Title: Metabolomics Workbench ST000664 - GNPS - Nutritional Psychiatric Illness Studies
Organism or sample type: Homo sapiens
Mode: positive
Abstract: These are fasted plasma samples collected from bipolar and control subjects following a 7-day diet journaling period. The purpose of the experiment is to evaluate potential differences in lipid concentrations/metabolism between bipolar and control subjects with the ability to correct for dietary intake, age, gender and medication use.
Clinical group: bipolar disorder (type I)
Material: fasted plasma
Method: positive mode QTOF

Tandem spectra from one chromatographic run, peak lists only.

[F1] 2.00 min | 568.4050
m/z, abundance
184.0728, 0.133
492.3418, 0.056
510.3551, 1.000
568.4099, 0.133

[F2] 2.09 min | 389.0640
m/z, abundance
116.9681, 0.249
134.9785, 0.034
195.0360, 1.000
371.0543, 0.197
389.0633, 0.078

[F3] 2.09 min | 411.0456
m/z, abundance
59.0622, 0.066
149.0239, 0.045
150.0256, 0.021
217.0177, 1.000
293.0117, 0.021
411.0456, 0.206

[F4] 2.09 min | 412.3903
m/z, abundance
59.0626, 0.815
100.1137, 0.062
148.8883, 0.028
151.0273, 0.025
217.0211, 0.174
218.0197, 0.092
232.9845, 0.130
250.9870, 0.045
292.9941, 0.026
293.0102, 0.026
311.0114, 0.018
311.2006, 0.036
352.0491, 0.058
353.2391, 0.019
412.3924, 1.000

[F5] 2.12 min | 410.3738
m/z, abundance
59.0626, 0.506
115.0782, 0.013
149.0228, 0.161
261.1502, 0.015
279.1559, 0.020
352.3191, 0.025
369.2180, 0.015
375.2585, 0.016
393.2262, 0.071
393.3266, 0.015
410.3754, 1.000

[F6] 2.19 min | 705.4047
m/z, abundance
59.0628, 0.038
184.0720, 0.018
217.0183, 0.128
217.1054, 0.029
455.1329, 0.053
493.3506, 0.011
509.3053, 0.006
510.3431, 0.011
510.3661, 0.016
511.2000, 0.185
511.3618, 0.082
645.2770, 0.005
669.4170, 0.007
703.1574, 0.009
705.4124, 1.000

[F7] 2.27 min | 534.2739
m/z, abundance
244.9964, 0.049
279.1144, 0.021
321.0245, 0.036
321.0387, 0.029
335.1807, 0.032
377.0929, 0.164
433.1550, 1.000
475.2619, 0.031
489.2201, 0.066
517.3825, 0.025
534.2717, 0.599

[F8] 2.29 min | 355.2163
m/z, abundance
295.1948, 1.000
313.2041, 0.243
355.2191, 0.120

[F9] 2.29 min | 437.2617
m/z, abundance
59.0623, 0.163
180.9789, 0.035
295.1938, 0.347
313.2086, 0.077
355.2229, 0.039
355.2593, 0.028
373.2255, 0.023
377.1991, 1.000
378.1907, 0.040
395.2078, 0.180
396.2398, 0.064
419.3565, 0.042
437.2618, 0.189

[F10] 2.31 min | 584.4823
m/z, abundance
89.0608, 0.031
133.0837, 0.053
137.1287, 0.032
177.1111, 0.063
184.0720, 0.021
195.0234, 0.019
221.1355, 0.028
233.1922, 0.077
249.2515, 0.021
251.2022, 0.186
261.2225, 0.016
269.2097, 0.055
271.2371, 0.017
277.2151, 0.112
279.2327, 0.086
287.2176, 0.040
295.2376, 0.026
315.2409, 0.036
371.2255, 0.224
395.3522, 0.027
407.3180, 0.020
464.1762, 0.073
471.4260, 0.029
513.4372, 0.088
521.3393, 0.023
524.3502, 0.023
526.3525, 0.023
526.3801, 0.039
531.4229, 0.035
531.4424, 0.101
549.4391, 0.144
549.4628, 0.079
567.4485, 0.258
567.4762, 0.114
582.5938, 0.033
584.4750, 1.000

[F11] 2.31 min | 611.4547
m/z, abundance
277.2142, 0.036
278.2223, 0.023
279.2343, 0.048
280.2349, 0.046
295.1942, 1.000
313.2049, 0.294
355.2198, 0.102
373.2282, 0.022
404.3556, 0.026
491.2316, 0.022
551.4321, 0.828
558.4605, 0.056
569.4454, 0.063
576.4698, 0.165
594.4749, 0.150

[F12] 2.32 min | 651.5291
m/z, abundance
59.0620, 0.125
184.0735, 0.059
185.0764, 0.032
296.2032, 0.007
335.0507, 0.005
395.0708, 0.014
395.2319, 0.027
457.3306, 0.031
477.1538, 0.006
591.2375, 0.009
593.4668, 0.012
593.4836, 0.017
607.3844, 0.007
610.4842, 0.007
634.4797, 0.010
651.5292, 1.000

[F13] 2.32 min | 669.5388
m/z, abundance
59.0620, 0.199
195.0318, 0.144
217.0186, 0.125
295.1907, 0.794
295.2110, 0.028
313.2063, 0.268
353.1516, 0.061
353.2414, 0.182
355.2021, 0.030
355.2196, 0.107
412.0430, 0.049
413.2799, 0.214
413.3059, 0.082
551.4317, 0.916
569.4765, 0.019
573.4219, 0.145
609.2695, 0.040
609.4573, 0.175
609.4852, 0.807
611.4334, 0.160
627.4752, 0.020
631.4162, 0.020
633.4354, 0.571
669.5440, 1.000

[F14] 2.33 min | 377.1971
m/z, abundance
98.9798, 0.052
116.9677, 0.022
147.0170, 0.033
175.0086, 0.053
195.0384, 0.014
223.0460, 0.045
256.9650, 0.328
274.9669, 0.040
274.9767, 0.025
295.1951, 0.252
299.1913, 0.043
313.2004, 0.102
317.1804, 0.045
317.1973, 0.018
319.1962, 0.036
321.0365, 0.017
335.1768, 0.027
359.2490, 0.038
377.1987, 1.000

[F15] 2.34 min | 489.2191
m/z, abundance
59.0651, 0.008
146.8744, 0.023
147.0219, 0.044
148.8876, 0.029
165.0349, 0.008
195.0354, 0.020
232.9828, 0.229
233.0698, 0.037
237.0755, 0.010
241.0722, 0.008
250.9944, 0.087
294.9910, 0.069
295.1429, 0.020
319.1950, 0.009
321.0293, 0.149
375.8889, 0.006
377.0905, 0.299
431.2431, 0.007
433.1556, 0.180
471.0016, 0.021
489.2237, 1.000

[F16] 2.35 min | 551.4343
m/z, abundance
59.0630, 0.044
295.1941, 1.000
313.2040, 0.198
491.2325, 0.059
533.4618, 0.030
551.4355, 0.826

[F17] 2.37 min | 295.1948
m/z, abundance
56.9672, 0.015
71.9535, 0.018
82.9804, 0.007
116.9670, 0.077
133.1023, 0.007
134.9795, 0.016
158.0527, 0.010
161.1417, 0.008
162.1044, 0.006
195.0369, 0.161
196.0372, 0.028
211.1058, 0.009
237.0824, 0.099
237.1046, 0.008
239.1278, 0.008
277.2100, 0.019
295.1940, 1.000

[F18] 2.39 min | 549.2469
m/z, abundance
119.0865, 0.021
148.8874, 0.030
195.0339, 0.044
232.9815, 0.223
250.9939, 0.080
293.0029, 0.102
355.2804, 0.031
377.0865, 0.042
489.2234, 1.000
490.2388, 0.042
490.2598, 0.030
507.2400, 0.127
507.3403, 0.024
531.4398, 0.047
532.2670, 0.100
549.2422, 0.051

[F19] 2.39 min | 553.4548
m/z, abundance
59.0627, 0.266
137.0694, 0.023
184.0747, 0.036
284.9575, 0.033
295.1765, 0.023
296.1983, 0.085
297.1932, 0.068
313.2091, 0.035
371.1057, 0.038
455.1299, 0.042
455.1541, 0.042
493.1907, 0.044
493.2130, 0.058
493.3255, 0.044
512.2238, 0.015
553.4588, 1.000

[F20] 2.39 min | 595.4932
m/z, abundance
169.1248, 0.049
185.1175, 0.038
195.0365, 0.036
261.2191, 0.039
263.2337, 0.036
279.2306, 0.110
280.2326, 0.036
281.2505, 0.043
293.2548, 0.037
297.2459, 0.053
305.2511, 0.029
375.3619, 0.078
391.3565, 0.191
393.3836, 0.027
399.3263, 0.028
401.1939, 0.223
401.2331, 0.046
403.3588, 0.039
405.3753, 0.173
417.3376, 0.031
421.3705, 0.040
429.3823, 0.027
435.3412, 0.204
447.3989, 0.031
463.3852, 0.035
477.3931, 0.078
523.4457, 0.052
535.1787, 0.105
541.4558, 0.092
542.4761, 0.034
559.4703, 0.606
560.4744, 0.239
577.4142, 0.028
577.4808, 1.000
578.4863, 0.071
595.4886, 0.600

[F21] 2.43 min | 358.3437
m/z, abundance
59.0622, 0.910
152.0627, 0.035
228.0895, 0.035
229.0405, 0.037
256.9636, 0.211
341.0951, 1.000
358.3440, 0.425

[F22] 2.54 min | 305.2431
m/z, abundance
69.0348, 0.011
111.0938, 0.109
113.0622, 0.146
114.0627, 0.083
116.9714, 0.018
163.1427, 0.007
175.0824, 0.079
195.0368, 0.023
222.7991, 0.024
222.9034, 0.033
227.1810, 0.049
249.8259, 0.039
288.1662, 0.028
305.2459, 1.000

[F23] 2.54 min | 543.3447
m/z, abundance
59.0623, 0.007
86.0980, 0.017
104.1082, 0.067
162.9487, 0.007
184.0757, 0.017
195.0350, 0.009
203.0493, 0.013
217.0196, 0.008
240.0992, 0.029
247.1668, 0.016
265.1801, 0.024
296.0561, 0.007
316.9481, 0.017
319.2233, 0.011
321.2119, 0.009
321.2349, 0.018
321.2526, 0.011
341.2855, 0.018
341.3041, 0.042
373.2007, 0.012
447.2144, 0.005
447.2278, 0.008
447.2800, 0.005
454.4062, 0.011
459.2114, 0.005
472.4281, 0.014
483.1979, 0.034
490.4504, 0.014
501.1935, 0.009
506.2813, 0.028
506.3596, 0.135
508.4395, 0.017
513.8102, 0.076
524.3723, 0.009
526.4683, 0.023
543.3452, 1.000

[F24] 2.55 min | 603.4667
m/z, abundance
321.2107, 1.000
339.2211, 0.173
603.4650, 0.789

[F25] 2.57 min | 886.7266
m/z, abundance
321.2110, 0.503
322.2131, 0.232
339.2219, 0.098
340.2237, 0.037
546.3477, 0.026
547.3599, 0.021
603.4645, 0.537
604.4698, 1.000
886.7183, 0.386

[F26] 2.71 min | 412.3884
m/z, abundance
59.0625, 0.815
100.1170, 0.070
217.0169, 0.073
218.0237, 0.069
232.9829, 0.086
293.0129, 0.044
311.0102, 0.028
352.0432, 0.024
352.3220, 0.078
412.3899, 1.000

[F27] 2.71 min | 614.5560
m/z, abundance
119.0861, 0.028
125.1339, 0.022
147.1158, 0.022
149.1322, 0.022
155.1061, 0.022
161.1327, 0.023
165.1267, 0.025
175.1466, 0.021
179.1400, 0.026
185.1545, 0.024
189.1628, 0.021
193.1598, 0.026
221.2284, 0.024
245.2268, 0.148
263.2372, 0.243
279.2340, 0.050
280.2362, 0.049
281.2474, 1.000
297.2484, 0.037
298.2490, 0.041
299.2593, 0.370
316.2619, 0.029
317.2688, 0.700
401.3400, 0.046
405.3815, 0.024
407.3777, 0.054
415.2553, 0.056
419.3559, 0.057
423.3836, 0.044
437.3549, 0.028
437.3840, 0.028
525.4729, 0.046
543.4794, 0.036
561.4866, 0.349
579.4985, 0.897
597.5062, 0.537

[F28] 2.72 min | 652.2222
m/z, abundance
59.0606, 0.027
184.0680, 0.096
337.0301, 0.194
337.0481, 0.065
393.0663, 0.070
393.0845, 0.180
393.0985, 0.023
469.1207, 0.153
525.1795, 0.458
525.1976, 0.081
581.2409, 1.000
592.4084, 0.057
635.3022, 0.030

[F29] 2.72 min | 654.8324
m/z, abundance
337.0244, 0.060
393.0872, 0.061
469.1171, 0.033
525.1807, 0.173
526.1846, 0.044
581.2441, 0.570
582.2471, 0.214
637.3055, 1.000
638.3105, 0.572

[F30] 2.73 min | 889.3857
m/z, abundance
59.0626, 0.065
195.0365, 0.254
253.0894, 1.000
695.3474, 0.073
695.3699, 0.164
889.3845, 0.249
